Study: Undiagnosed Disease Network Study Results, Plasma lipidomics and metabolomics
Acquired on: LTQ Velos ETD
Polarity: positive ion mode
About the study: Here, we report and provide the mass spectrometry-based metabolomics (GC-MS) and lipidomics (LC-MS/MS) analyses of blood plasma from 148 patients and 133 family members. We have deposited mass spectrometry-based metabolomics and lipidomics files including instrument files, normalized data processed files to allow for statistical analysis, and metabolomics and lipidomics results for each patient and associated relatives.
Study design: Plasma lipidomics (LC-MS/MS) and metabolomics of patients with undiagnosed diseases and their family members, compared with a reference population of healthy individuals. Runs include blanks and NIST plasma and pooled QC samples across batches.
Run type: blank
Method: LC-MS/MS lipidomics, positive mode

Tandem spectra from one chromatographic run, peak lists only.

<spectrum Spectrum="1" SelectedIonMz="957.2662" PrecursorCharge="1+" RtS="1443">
<peakList>
<ion moz="565.1115" I="11.3"/>
<ion moz="784.6659" I="13.8"/>
<ion moz="826.8539" I="11.1"/>
<ion moz="868.8733" I="15.6"/>
<ion moz="872.6511" I="10.6"/>
<ion moz="879.7193" I="18.8"/>
<ion moz="883.9106" I="12.6"/>
<ion moz="896.6976" I="39.7"/>
<ion moz="897.6981" I="27.2"/>
<ion moz="910.6697" I="67.0"/>
<ion moz="911.6757" I="36.3"/>
<ion moz="921.0247" I="14.4"/>
<ion moz="938.6750" I="100.0"/>
<ion moz="939.5670" I="75.3"/>
</peakList>
</spectrum>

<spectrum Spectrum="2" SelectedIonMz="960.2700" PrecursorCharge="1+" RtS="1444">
<peakList>
<ion moz="899.7652" I="3.5"/>
<ion moz="924.7803" I="3.7"/>
<ion moz="925.7321" I="36.0"/>
<ion moz="941.6346" I="13.3"/>
<ion moz="942.6931" I="10.5"/>
<ion moz="943.6370" I="100.0"/>
<ion moz="944.5308" I="4.0"/>
</peakList>
</spectrum>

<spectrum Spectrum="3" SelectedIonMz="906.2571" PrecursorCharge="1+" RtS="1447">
<peakList>
<ion moz="149.0448" I="41.3"/>
<ion moz="221.0842" I="66.4"/>
<ion moz="225.0427" I="34.0"/>
<ion moz="239.0950" I="22.8"/>
<ion moz="266.9988" I="14.1"/>
<ion moz="281.0512" I="50.6"/>
<ion moz="285.0095" I="23.9"/>
<ion moz="299.0614" I="32.3"/>
<ion moz="341.0174" I="78.7"/>
<ion moz="355.0698" I="100.0"/>
<ion moz="359.0287" I="55.9"/>
<ion moz="400.9846" I="18.6"/>
<ion moz="415.0362" I="22.5"/>
<ion moz="429.0884" I="33.1"/>
</peakList>
</spectrum>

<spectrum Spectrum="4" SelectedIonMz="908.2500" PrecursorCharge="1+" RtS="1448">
<peakList>
<ion moz="149.0449" I="66.6"/>
<ion moz="221.0842" I="100.0"/>
<ion moz="225.0428" I="44.8"/>
<ion moz="239.0948" I="27.5"/>
<ion moz="281.0508" I="63.7"/>
<ion moz="285.0094" I="26.5"/>
<ion moz="299.0612" I="44.5"/>
<ion moz="341.0176" I="82.5"/>
<ion moz="342.0178" I="44.4"/>
<ion moz="343.0155" I="43.1"/>
<ion moz="355.0692" I="89.5"/>
<ion moz="356.0696" I="39.0"/>
<ion moz="357.0678" I="54.5"/>
<ion moz="359.0286" I="54.1"/>
</peakList>
</spectrum>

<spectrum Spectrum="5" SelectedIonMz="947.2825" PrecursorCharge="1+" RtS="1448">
<peakList>
<ion moz="203.2221" I="16.5"/>
<ion moz="337.2440" I="22.3"/>
<ion moz="398.1266" I="21.2"/>
<ion moz="549.2040" I="31.0"/>
<ion moz="633.6080" I="18.9"/>
<ion moz="647.3447" I="16.2"/>
<ion moz="680.5177" I="19.9"/>
<ion moz="727.5356" I="18.4"/>
<ion moz="887.7059" I="31.0"/>
<ion moz="911.6337" I="23.8"/>
<ion moz="917.2345" I="19.0"/>
<ion moz="929.0432" I="100.0"/>
<ion moz="929.9700" I="27.3"/>
<ion moz="932.4940" I="21.0"/>
</peakList>
</spectrum>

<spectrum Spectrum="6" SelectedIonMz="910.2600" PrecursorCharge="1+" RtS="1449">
<peakList>
<ion moz="149.0448" I="78.8"/>
<ion moz="221.0842" I="100.0"/>
<ion moz="222.0846" I="43.9"/>
<ion moz="223.0812" I="47.9"/>
<ion moz="225.0430" I="52.0"/>
<ion moz="281.0504" I="54.7"/>
<ion moz="341.0170" I="49.7"/>
<ion moz="342.0173" I="41.0"/>
<ion moz="343.0154" I="79.7"/>
<ion moz="355.0703" I="74.5"/>
<ion moz="356.0700" I="66.4"/>
<ion moz="357.0674" I="87.4"/>
<ion moz="359.0290" I="44.6"/>
<ion moz="361.0257" I="53.7"/>
</peakList>
</spectrum>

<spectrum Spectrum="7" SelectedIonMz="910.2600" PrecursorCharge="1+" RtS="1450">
<peakList>
<ion moz="281.0070" I="10.4"/>
<ion moz="340.9974" I="23.6"/>
<ion moz="342.1117" I="14.6"/>
<ion moz="343.0603" I="25.1"/>
<ion moz="355.0614" I="37.4"/>
<ion moz="356.0604" I="26.5"/>
<ion moz="357.0585" I="49.5"/>
<ion moz="358.1144" I="17.3"/>
<ion moz="359.0811" I="15.6"/>
<ion moz="429.0660" I="42.7"/>
<ion moz="430.1005" I="49.2"/>
<ion moz="431.0797" I="100.0"/>
<ion moz="432.0673" I="40.5"/>
<ion moz="433.0907" I="41.3"/>
</peakList>
</spectrum>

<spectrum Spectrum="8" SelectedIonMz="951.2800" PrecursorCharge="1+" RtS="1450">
<peakList>
<ion moz="308.2581" I="26.5"/>
<ion moz="655.2872" I="20.3"/>
<ion moz="713.7921" I="21.2"/>
<ion moz="793.7828" I="27.3"/>
<ion moz="807.9266" I="20.8"/>
<ion moz="878.0159" I="28.2"/>
<ion moz="890.6981" I="29.8"/>
<ion moz="891.4681" I="42.1"/>
<ion moz="911.7581" I="30.3"/>
<ion moz="912.5577" I="33.6"/>
<ion moz="914.6245" I="24.3"/>
<ion moz="915.7025" I="22.5"/>
<ion moz="932.9381" I="100.0"/>
<ion moz="934.1804" I="42.2"/>
</peakList>
</spectrum>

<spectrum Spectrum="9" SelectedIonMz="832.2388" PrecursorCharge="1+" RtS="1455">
<peakList>
<ion moz="147.0655" I="9.5"/>
<ion moz="149.0448" I="32.1"/>
<ion moz="221.0843" I="49.1"/>
<ion moz="225.0428" I="18.0"/>
<ion moz="239.0951" I="14.6"/>
<ion moz="266.9989" I="10.5"/>
<ion moz="281.0511" I="48.0"/>
<ion moz="285.0099" I="19.3"/>
<ion moz="299.0616" I="31.8"/>
<ion moz="341.0174" I="25.3"/>
<ion moz="355.0698" I="100.0"/>
<ion moz="359.0282" I="18.2"/>
<ion moz="400.9839" I="12.6"/>
<ion moz="415.0366" I="24.7"/>
</peakList>
</spectrum>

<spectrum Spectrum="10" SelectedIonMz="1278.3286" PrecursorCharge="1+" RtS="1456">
<peakList>
<ion moz="280.9445" I="46.8"/>
<ion moz="340.9525" I="41.8"/>
<ion moz="355.0216" I="72.1"/>
<ion moz="356.0278" I="33.9"/>
<ion moz="358.9005" I="35.4"/>
<ion moz="371.0756" I="70.5"/>
<ion moz="372.1091" I="44.1"/>
<ion moz="428.9553" I="82.8"/>
<ion moz="430.0444" I="54.7"/>
<ion moz="445.0789" I="87.2"/>
<ion moz="446.0688" I="42.0"/>
<ion moz="504.0813" I="27.2"/>
<ion moz="1260.8604" I="100.0"/>
<ion moz="1261.9830" I="51.3"/>
</peakList>
</spectrum>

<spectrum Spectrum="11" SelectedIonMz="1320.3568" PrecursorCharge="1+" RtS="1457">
<peakList>
<ion moz="951.3568" I="17.1"/>
<ion moz="1016.6961" I="14.8"/>
<ion moz="1057.4110" I="16.5"/>
<ion moz="1104.0847" I="13.2"/>
<ion moz="1126.4364" I="11.9"/>
<ion moz="1150.7737" I="14.8"/>
<ion moz="1175.2754" I="12.0"/>
<ion moz="1221.9594" I="20.6"/>
<ion moz="1236.0192" I="41.2"/>
<ion moz="1261.0573" I="47.5"/>
<ion moz="1293.9020" I="12.3"/>
<ion moz="1303.0382" I="100.0"/>
<ion moz="1303.8821" I="50.4"/>
<ion moz="1312.7837" I="13.7"/>
</peakList>
</spectrum>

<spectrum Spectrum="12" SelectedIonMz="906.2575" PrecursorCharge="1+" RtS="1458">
<peakList>
<ion moz="149.0448" I="48.2"/>
<ion moz="221.0843" I="73.9"/>
<ion moz="225.0428" I="34.5"/>
<ion moz="239.0950" I="20.8"/>
<ion moz="266.9987" I="15.8"/>
<ion moz="281.0511" I="56.3"/>
<ion moz="285.0096" I="26.2"/>
<ion moz="299.0615" I="34.8"/>
<ion moz="341.0174" I="84.8"/>
<ion moz="355.0698" I="100.0"/>
<ion moz="359.0285" I="58.4"/>
<ion moz="400.9843" I="19.5"/>
<ion moz="415.0369" I="20.6"/>
<ion moz="429.0884" I="30.4"/>
</peakList>
</spectrum>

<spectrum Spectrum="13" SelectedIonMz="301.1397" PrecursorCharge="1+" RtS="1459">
<peakList>
<ion moz="122.9075" I="16.1"/>
<ion moz="136.0909" I="18.8"/>
<ion moz="145.1394" I="12.3"/>
<ion moz="170.8483" I="10.5"/>
<ion moz="175.1695" I="13.8"/>
<ion moz="212.0829" I="15.0"/>
<ion moz="213.1225" I="11.1"/>
<ion moz="227.2516" I="10.9"/>
<ion moz="240.2065" I="100.0"/>
<ion moz="241.0229" I="14.7"/>
<ion moz="255.2668" I="24.3"/>
<ion moz="273.1172" I="32.5"/>
<ion moz="282.9391" I="61.8"/>
<ion moz="283.8608" I="11.4"/>
</peakList>
</spectrum>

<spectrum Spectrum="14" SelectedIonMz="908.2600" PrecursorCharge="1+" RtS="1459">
<peakList>
<ion moz="149.0447" I="75.0"/>
<ion moz="221.0843" I="95.6"/>
<ion moz="225.0428" I="52.0"/>
<ion moz="281.0511" I="62.5"/>
<ion moz="285.0095" I="32.7"/>
<ion moz="299.0622" I="42.3"/>
<ion moz="341.0171" I="83.9"/>
<ion moz="342.0182" I="42.1"/>
<ion moz="343.0158" I="33.3"/>
<ion moz="355.0699" I="100.0"/>
<ion moz="356.0698" I="47.0"/>
<ion moz="357.0676" I="50.3"/>
<ion moz="359.0282" I="58.9"/>
<ion moz="361.0260" I="31.1"/>
</peakList>
</spectrum>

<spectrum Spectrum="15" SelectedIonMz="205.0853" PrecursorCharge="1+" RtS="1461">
<peakList>
<ion moz="104.0305" I="17.2"/>
<ion moz="105.1354" I="7.5"/>
<ion moz="145.1288" I="5.3"/>
<ion moz="148.9629" I="100.0"/>
<ion moz="159.0643" I="5.4"/>
<ion moz="163.1412" I="5.3"/>
<ion moz="163.9716" I="4.2"/>
<ion moz="187.0815" I="12.7"/>
</peakList>
</spectrum>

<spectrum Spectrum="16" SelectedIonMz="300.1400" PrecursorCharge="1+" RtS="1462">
<peakList>
<ion moz="128.1676" I="12.0"/>
<ion moz="184.1253" I="16.5"/>
<ion moz="204.1087" I="7.1"/>
<ion moz="223.0867" I="6.9"/>
<ion moz="240.0504" I="19.3"/>
<ion moz="241.7769" I="16.6"/>
<ion moz="247.1972" I="8.7"/>
<ion moz="254.2900" I="18.7"/>
<ion moz="264.1254" I="7.3"/>
<ion moz="265.2180" I="15.1"/>
<ion moz="272.2251" I="7.3"/>
<ion moz="280.8504" I="9.0"/>
<ion moz="282.0501" I="75.0"/>
<ion moz="283.1540" I="100.0"/>
</peakList>
</spectrum>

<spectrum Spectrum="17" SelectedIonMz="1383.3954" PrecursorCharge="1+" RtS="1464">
<peakList>
<ion moz="355.1374" I="23.9"/>
<ion moz="429.0401" I="63.3"/>
<ion moz="430.0509" I="26.3"/>
<ion moz="502.9020" I="18.8"/>
<ion moz="504.0030" I="16.6"/>
<ion moz="1049.6881" I="22.5"/>
<ion moz="1290.2126" I="20.8"/>
<ion moz="1296.1129" I="17.0"/>
<ion moz="1298.6354" I="19.4"/>
<ion moz="1326.8446" I="19.1"/>
<ion moz="1333.8995" I="33.9"/>
<ion moz="1335.3348" I="100.0"/>
<ion moz="1366.0383" I="28.9"/>
<ion moz="1367.1265" I="74.0"/>
</peakList>
</spectrum>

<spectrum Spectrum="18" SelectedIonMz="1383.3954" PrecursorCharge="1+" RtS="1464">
<peakList>
<ion moz="428.9672" I="33.7"/>
<ion moz="1035.6022" I="23.7"/>
<ion moz="1039.9630" I="36.8"/>
<ion moz="1290.9634" I="29.9"/>
<ion moz="1297.8907" I="43.0"/>
<ion moz="1323.4012" I="59.4"/>
<ion moz="1332.5437" I="37.2"/>
<ion moz="1333.3658" I="22.0"/>
<ion moz="1334.1216" I="100.0"/>
<ion moz="1347.1130" I="23.0"/>
<ion moz="1348.1681" I="63.0"/>
<ion moz="1356.5623" I="26.4"/>
<ion moz="1365.0037" I="89.1"/>
<ion moz="1366.0847" I="84.1"/>
</peakList>
</spectrum>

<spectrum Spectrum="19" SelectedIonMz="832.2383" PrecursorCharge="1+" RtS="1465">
<peakList>
<ion moz="147.0655" I="9.2"/>
<ion moz="149.0448" I="31.1"/>
<ion moz="221.0842" I="49.2"/>
<ion moz="225.0428" I="15.3"/>
<ion moz="239.0949" I="13.3"/>
<ion moz="266.9988" I="11.5"/>
<ion moz="281.0510" I="48.3"/>
<ion moz="285.0097" I="19.4"/>
<ion moz="299.0614" I="30.6"/>
<ion moz="341.0175" I="25.8"/>
<ion moz="355.0697" I="100.0"/>
<ion moz="359.0282" I="19.3"/>
<ion moz="400.9843" I="13.2"/>
<ion moz="415.0366" I="24.8"/>
</peakList>
</spectrum>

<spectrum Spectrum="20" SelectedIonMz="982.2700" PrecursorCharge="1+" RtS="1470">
<peakList>
<ion moz="149.0447" I="83.0"/>
<ion moz="221.0842" I="90.9"/>
<ion moz="225.0427" I="57.9"/>
<ion moz="281.0509" I="100.0"/>
<ion moz="282.0515" I="30.9"/>
<ion moz="283.0481" I="29.4"/>
<ion moz="285.0098" I="30.5"/>
<ion moz="299.0613" I="68.8"/>
<ion moz="341.0174" I="75.1"/>
<ion moz="342.0178" I="38.0"/>
<ion moz="343.0160" I="31.1"/>
<ion moz="355.0695" I="67.7"/>
<ion moz="359.0281" I="57.9"/>
<ion moz="415.0360" I="34.1"/>
</peakList>
</spectrum>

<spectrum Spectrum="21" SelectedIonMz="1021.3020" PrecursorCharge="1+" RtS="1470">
<peakList>
<ion moz="699.9877" I="12.7"/>
<ion moz="738.6333" I="20.9"/>
<ion moz="758.7231" I="16.6"/>
<ion moz="769.4692" I="18.8"/>
<ion moz="917.4363" I="12.8"/>
<ion moz="933.9816" I="29.8"/>
<ion moz="945.6901" I="17.8"/>
<ion moz="947.4598" I="16.8"/>
<ion moz="958.4992" I="28.4"/>
<ion moz="960.8428" I="29.9"/>
<ion moz="961.6582" I="17.6"/>
<ion moz="976.3218" I="18.4"/>
<ion moz="993.8959" I="18.2"/>
<ion moz="1002.8165" I="100.0"/>
</peakList>
</spectrum>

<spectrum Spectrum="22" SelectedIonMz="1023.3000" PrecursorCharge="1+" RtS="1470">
<peakList>
<ion moz="445.3425" I="24.3"/>
<ion moz="563.5563" I="34.7"/>
<ion moz="835.5156" I="20.7"/>
<ion moz="856.0278" I="22.9"/>
<ion moz="860.3436" I="22.2"/>
<ion moz="904.5150" I="22.3"/>
<ion moz="906.9094" I="59.0"/>
<ion moz="960.4276" I="34.8"/>
<ion moz="965.8428" I="59.5"/>
<ion moz="974.6799" I="40.6"/>
<ion moz="977.9635" I="29.0"/>
<ion moz="986.9072" I="28.9"/>
<ion moz="1004.9509" I="39.8"/>
<ion moz="1005.8304" I="100.0"/>
</peakList>
</spectrum>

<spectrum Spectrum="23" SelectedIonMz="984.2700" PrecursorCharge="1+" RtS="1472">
<peakList>
<ion moz="281.0010" I="62.9"/>
<ion moz="282.0108" I="36.0"/>
<ion moz="283.0070" I="51.8"/>
<ion moz="355.0070" I="31.2"/>
<ion moz="357.0248" I="45.7"/>
<ion moz="429.0414" I="40.1"/>
<ion moz="430.0296" I="48.6"/>
<ion moz="431.0519" I="100.0"/>
<ion moz="432.1504" I="34.0"/>
<ion moz="433.0337" I="27.9"/>
<ion moz="504.1334" I="36.5"/>
<ion moz="505.0228" I="65.2"/>
<ion moz="506.1491" I="31.2"/>
<ion moz="507.0637" I="29.1"/>
</peakList>
</spectrum>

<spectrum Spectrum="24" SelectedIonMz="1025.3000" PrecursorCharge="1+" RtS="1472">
<peakList>
<ion moz="327.2410" I="46.5"/>
<ion moz="505.2112" I="43.1"/>
<ion moz="769.6531" I="86.2"/>
<ion moz="839.6372" I="17.8"/>
<ion moz="854.7147" I="43.9"/>
<ion moz="855.5932" I="39.2"/>
<ion moz="879.9103" I="15.1"/>
<ion moz="964.8163" I="100.0"/>
<ion moz="965.9519" I="78.4"/>
<ion moz="967.7263" I="41.7"/>
<ion moz="980.1163" I="36.8"/>
<ion moz="994.7899" I="29.2"/>
<ion moz="1006.5302" I="33.9"/>
<ion moz="1007.5068" I="81.2"/>
</peakList>
</spectrum>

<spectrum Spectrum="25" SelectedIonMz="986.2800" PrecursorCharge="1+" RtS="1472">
<peakList>
<ion moz="281.0448" I="42.3"/>
<ion moz="282.0583" I="37.7"/>
<ion moz="283.0332" I="75.5"/>
<ion moz="284.0240" I="32.5"/>
<ion moz="343.0095" I="30.3"/>
<ion moz="357.0497" I="51.7"/>
<ion moz="358.0587" I="33.6"/>
<ion moz="430.0877" I="40.5"/>
<ion moz="431.0582" I="100.0"/>
<ion moz="432.0656" I="72.3"/>
<ion moz="433.0593" I="70.1"/>
<ion moz="505.0838" I="57.7"/>
<ion moz="506.0741" I="57.3"/>
<ion moz="507.0551" I="69.9"/>
</peakList>
</spectrum>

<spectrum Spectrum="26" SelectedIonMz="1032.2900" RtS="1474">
<peakList>
<ion moz="423.9514" I="42.9"/>
<ion moz="426.3544" I="34.2"/>
<ion moz="596.4141" I="50.1"/>
<ion moz="629.3987" I="37.4"/>
<ion moz="712.4039" I="36.1"/>
<ion moz="814.6929" I="58.2"/>
<ion moz="883.9843" I="68.8"/>
<ion moz="909.8824" I="74.8"/>
<ion moz="970.6075" I="38.1"/>
<ion moz="999.7866" I="96.5"/>
<ion moz="1001.8444" I="86.3"/>
<ion moz="1013.9583" I="48.5"/>
<ion moz="1014.8742" I="100.0"/>
<ion moz="1015.8808" I="44.2"/>
</peakList>
</spectrum>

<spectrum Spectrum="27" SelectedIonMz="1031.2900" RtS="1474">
<peakList>
<ion moz="561.5192" I="36.3"/>
<ion moz="705.2859" I="31.6"/>
<ion moz="757.7864" I="41.4"/>
<ion moz="854.0863" I="35.1"/>
<ion moz="872.8511" I="28.9"/>
<ion moz="900.0713" I="49.6"/>
<ion moz="970.8611" I="95.4"/>
<ion moz="971.8094" I="49.1"/>
<ion moz="972.6937" I="57.3"/>
<ion moz="984.6929" I="32.5"/>
<ion moz="995.1512" I="34.5"/>
<ion moz="996.0416" I="52.1"/>
<ion moz="1013.0131" I="82.8"/>
<ion moz="1014.0259" I="100.0"/>
</peakList>
</spectrum>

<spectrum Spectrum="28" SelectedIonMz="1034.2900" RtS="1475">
<peakList>
<ion moz="686.6026" I="12.0"/>
<ion moz="845.7188" I="13.8"/>
<ion moz="864.5006" I="11.4"/>
<ion moz="898.0691" I="11.1"/>
<ion moz="939.8723" I="12.2"/>
<ion moz="949.2539" I="21.6"/>
<ion moz="972.2357" I="11.4"/>
<ion moz="972.9473" I="15.4"/>
<ion moz="984.8824" I="24.4"/>
<ion moz="985.8292" I="15.7"/>
<ion moz="1000.9831" I="100.0"/>
<ion moz="1002.1127" I="20.9"/>
<ion moz="1015.7362" I="17.6"/>
<ion moz="1016.9647" I="36.6"/>
</peakList>
</spectrum>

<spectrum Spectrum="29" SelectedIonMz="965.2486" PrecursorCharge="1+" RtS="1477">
<peakList>
<ion moz="313.3847" I="5.0"/>
<ion moz="687.4390" I="7.2"/>
<ion moz="829.6768" I="6.8"/>
<ion moz="850.1857" I="5.4"/>
<ion moz="864.0079" I="7.5"/>
<ion moz="879.7386" I="6.8"/>
<ion moz="904.9724" I="11.0"/>
<ion moz="907.9018" I="5.3"/>
<ion moz="928.7314" I="5.3"/>
<ion moz="929.7556" I="17.2"/>
<ion moz="930.6929" I="7.0"/>
<ion moz="946.8918" I="38.8"/>
<ion moz="947.7417" I="100.0"/>
<ion moz="948.7046" I="20.5"/>
</peakList>
</spectrum>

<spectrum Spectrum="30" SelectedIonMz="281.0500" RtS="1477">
<peakList>
<ion moz="149.0424" I="8.6"/>
<ion moz="151.0807" I="10.1"/>
<ion moz="153.0966" I="10.1"/>
<ion moz="193.1006" I="10.8"/>
<ion moz="205.1750" I="12.4"/>
<ion moz="206.0851" I="16.5"/>
<ion moz="207.0473" I="29.8"/>
<ion moz="223.2788" I="14.5"/>
<ion moz="235.1774" I="18.8"/>
<ion moz="239.2030" I="8.0"/>
<ion moz="245.1060" I="21.5"/>
<ion moz="253.2292" I="11.6"/>
<ion moz="263.0982" I="100.0"/>
<ion moz="266.9550" I="13.3"/>
</peakList>
</spectrum>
